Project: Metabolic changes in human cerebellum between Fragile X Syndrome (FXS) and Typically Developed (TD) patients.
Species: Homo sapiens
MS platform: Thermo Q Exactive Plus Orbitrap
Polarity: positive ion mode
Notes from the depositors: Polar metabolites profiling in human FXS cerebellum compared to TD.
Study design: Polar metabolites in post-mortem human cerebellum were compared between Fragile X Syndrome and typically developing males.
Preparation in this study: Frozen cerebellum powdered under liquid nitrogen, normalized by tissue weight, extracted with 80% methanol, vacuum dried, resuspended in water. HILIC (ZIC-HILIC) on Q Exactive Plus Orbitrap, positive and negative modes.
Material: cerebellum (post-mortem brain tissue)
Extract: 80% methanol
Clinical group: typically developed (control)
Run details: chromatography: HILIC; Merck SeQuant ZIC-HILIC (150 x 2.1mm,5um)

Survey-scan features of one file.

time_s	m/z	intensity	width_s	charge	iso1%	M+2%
494	133.061	5.2e5	6	-	-	-
494	104.071	3.7e5	13	-	-	-
494	328.010	1.9e5	13	-	-	-
495	147.076	7.8e7	14	1	6	1
495	130.050	5.4e7	14	1	6	-
495	88.076	5.2e6	16	-	-	-
495	171.076	1.5e6	14	1	8	-
495	101.071	1.1e6	10	1	5	-
495	148.073	6.1e5	13	-	-	-
495	102.055	2.4e5	14	-	-	-
497	74.097	7.8e6	6	1	5	-
497	131.047	2.7e5	13	-	-	-
497	358.164	2.6e5	13	-	-	-
498	126.022	8.6e6	13	1	2	5
498	146.092	8.3e5	12	-	-	-
498	130.045	3.2e5	10	-	-	-
500	84.045	6.9e6	7	-	-	-
500	131.053	3.1e6	10	-	-	-
500	101.071	9.2e5	7	-	-	-
500	100.112	6.1e5	22	-	-	-
500	148.004	3.2e5	17	-	-	-
500	167.048	2.0e5	13	-	-	-
501	333.169	2.0e5	19	-	-	-
503	104.071	1.0e6	9	-	-	-
503	133.061	7.9e5	13	1	8	-
503	169.986	2.7e5	20	-	-	-
503	129.102	2.4e5	175	-	-	-
504	261.144	3.9e5	16	1	12	-
509	104.071	8.5e6	4	1	4	-
509	74.097	7.5e6	6	-	-	-
509	88.076	4.9e6	6	-	-	-
509	86.061	1.7e6	4	-	-	-
509	130.159	9.9e5	28	-	-	-
509	235.129	4.0e5	12	1	11	-
510	156.991	1.8e6	36	-	-	-
510	212.053	2.2e5	15	-	-	-
511	86.061	5.1e6	4	-	-	-
511	190.071	1.6e6	13	1	8	-
511	172.060	2.9e5	13	-	-	-
513	264.119	3.9e5	13	1	11	-
514	104.071	2.6e7	10	1	4	-
516	87.045	6.6e6	7	1	4	1
516	256.093	4.3e5	15	1	15	-
516	202.071	2.4e5	12	-	-	-
516	128.071	2.2e5	13	-	-	-
516	80.050	1.9e5	16	-	-	-
519	86.061	4.9e6	6	1	5	-
519	106.050	1.0e6	9	-	-	-
519	315.158	2.9e5	12	1	12	-
519	76.040	2.0e5	14	-	-	-
520	148.060	2.1e7	6	-	-	-
520	308.091	3.1e6	12	1	10	5
520	102.055	9.2e5	4	-	-	-
520	83.061	3.3e5	102	-	-	-
520	346.047	3.2e5	10	-	-	-
520	192.024	2.1e5	13	-	-	-
522	84.045	4.7e6	9	-	-	-
522	250.051	2.1e6	19	1	8	8
522	330.073	7.0e5	12	1	9	6
522	100.112	6.6e5	7	-	-	-
522	333.169	2.5e5	14	-	-	-
522	133.076	2.4e5	9	-	-	-
522	381.079	1.8e5	19	1	16	-
523	171.149	3.4e6	10	-	-	-
523	234.077	1.1e6	20	1	10	5
523	254.019	6.7e5	10	1	8	9
523	118.061	4.6e5	10	-	-	-
523	384.115	3.3e5	10	-	-	-
523	365.105	2.6e5	38	-	-	-
523	140.986	2.0e5	36	-	-	-
523	149.057	1.7e5	13	-	-	-
525	88.076	5.1e6	23	-	-	-
525	216.063	4.4e6	12	1	6	1
525	238.045	1.4e6	12	1	6	-
525	351.033	3.9e5	13	-	-	-
525	245.007	3.2e5	13	1	10	38
526	148.060	4.4e7	10	1	6	1
526	130.050	1.2e7	13	1	6	1
526	102.055	1.9e6	10	1	5	-
526	198.053	4.9e5	12	-	-	-
527	84.045	4.8e6	9	1	5	-
527	262.050	6.0e5	12	-	-	-
527	158.045	4.4e5	13	-	-	-
527	222.029	4.2e5	12	-	-	-
527	110.072	3.4e5	14	-	-	-
527	149.023	3.4e5	57	-	-	-
527	246.156	3.4e5	13	-	-	-
527	399.144	3.1e5	13	1	20	-
527	214.012	3.0e5	19	-	-	-
527	395.161	1.7e5	13	-	-	-
529	184.073	2.6e7	13	1	5	1
529	74.097	7.5e6	30	1	5	-
529	176.103	3.0e6	12	1	6	1
529	176.055	1.3e6	13	1	5	-
529	198.037	7.4e5	12	1	6	-
529	206.055	6.5e5	13	-	-	-
529	148.054	3.4e5	12	-	-	-
529	367.139	1.9e5	10	-	-	-
529	113.071	1.7e5	16	-	-	-
529	381.103	1.7e5	10	-	-	-
530	159.076	1.9e6	12	1	6	-
530	198.085	3.8e5	12	-	-	-
530	220.019	2.8e5	16	-	-	-
530	214.059	2.7e5	12	-	-	-
532	218.150	2.0e5	16	-	-	-
532	337.017	2.0e5	10	-	-	-
533	156.077	5.2e6	7	1	8	-
533	365.012	2.4e5	9	-	-	-
535	88.040	3.0e5	17	-	-	-
535	452.217	1.9e5	13	1	19	-
536	134.045	1.8e6	13	1	5	-
536	228.028	3.5e5	15	1	8	41
538	241.129	6.9e6	13	1	11	1
538	88.076	4.9e6	15	-	-	-
538	110.072	9.3e5	13	1	5	-
538	230.991	7.6e5	15	1	6	40
538	187.001	4.4e5	16	1	7	39
538	223.119	3.4e5	15	1	13	-
538	272.017	2.7e5	15	-	-	-
538	323.002	2.1e5	10	-	-	-
539	171.149	3.4e6	6	-	-	-
541	263.111	1.7e5	13	-	-	-
542	74.097	6.9e6	15	-	-	-
543	100.112	6.6e5	51	-	-	-
545	88.076	4.9e6	18	-	-	-
545	171.149	3.5e6	16	-	-	-
545	156.991	1.6e6	7	-	-	-
546	275.052	2.3e5	13	-	-	-
548	75.100	3.4e5	7	-	-	-
552	489.114	2.7e5	13	1	14	-
554	232.129	6.5e5	12	1	11	-
554	75.100	3.3e5	6	-	-	-
557	245.113	3.8e5	13	1	11	-
561	260.053	2.0e5	12	-	-	-
562	156.991	2.0e6	45	-	-	-
567	142.026	4.0e5	4	-	-	-
568	74.097	7.3e6	9	-	-	-
568	241.031	1.9e5	13	-	-	-
573	142.026	1.4e6	13	1	2	-
574	185.990	1.7e5	13	-	-	-
576	104.107	2.8e6	4	-	-	-
576	164.008	4.4e5	15	-	-	-
579	247.129	4.9e5	12	1	12	-
583	104.107	5.6e7	6	-	-	-
584	171.149	3.4e6	15	-	-	-
584	233.149	2.0e6	9	1	10	-
584	290.146	5.3e5	10	1	10	-
584	335.074	4.8e5	12	1	11	-
584	144.102	1.7e5	12	-	-	-
586	74.097	7.5e6	29	-	-	-
586	333.169	2.6e5	16	-	-	-
586	104.097	1.7e5	12	-	-	-
587	100.112	6.6e5	12	-	-	-
587	223.075	5.6e5	12	1	8	-
587	278.994	4.2e5	13	-	-	-
587	133.076	2.8e5	60	-	-	-
587	123.085	2.6e5	32	-	-	-
587	320.021	2.4e5	13	-	-	-
589	104.107	7.9e7	12	1	0	-
589	88.076	5.2e6	16	-	-	-
589	233.113	1.0e6	10	1	13	-
590	105.111	4.7e6	15	1	2	-
592	171.149	3.5e6	7	-	-	-
592	75.100	3.6e5	41	-	-	-
592	104.113	2.2e5	12	-	-	-
593	130.159	8.0e5	303	-	-	-
593	104.104	3.9e5	6	-	-	-
597	88.076	5.0e6	16	-	-	-
599	171.149	3.5e6	10	-	-	-
599	156.991	1.6e6	12	-	-	-
599	236.957	3.1e5	57	-	-	-
599	142.948	3.0e5	47	-	-	-
600	74.097	7.4e6	23	1	5	-
611	171.149	3.3e6	15	-	-	-
614	364.065	2.4e5	12	-	-	-
615	156.991	1.7e6	15	-	-	-
621	175.144	2.1e5	15	-	-	-
624	171.149	3.3e6	15	-	-	-
624	483.015	2.4e5	13	1	20	46
627	350.156	2.5e6	10	1	13	2
627	327.080	9.9e5	10	1	11	-
627	343.054	5.2e5	12	1	11	7
628	305.098	3.6e6	10	1	12	2
628	148.060	1.1e6	12	1	5	-
631	203.150	9.6e5	16	1	9	-
633	156.991	1.7e6	16	-	-	-
638	74.097	7.2e6	32	-	-	-
638	261.037	2.6e5	13	-	-	-
640	132.077	3.2e7	6	1	5	1
640	104.107	4.7e6	6	-	-	-
640	171.149	3.4e6	12	-	-	-
640	147.076	1.2e6	6	-	-	-
640	130.050	9.8e5	6	-	-	-
640	118.086	7.8e5	101	1	4	-
640	111.092	7.3e5	278	-	-	-
640	137.046	4.5e5	6	-	-	-
640	184.073	3.3e5	6	-	-	-
640	114.066	3.3e5	6	-	-	-
640	116.071	3.1e5	6	-	-	-
649	88.076	5.1e6	54	-	-	-
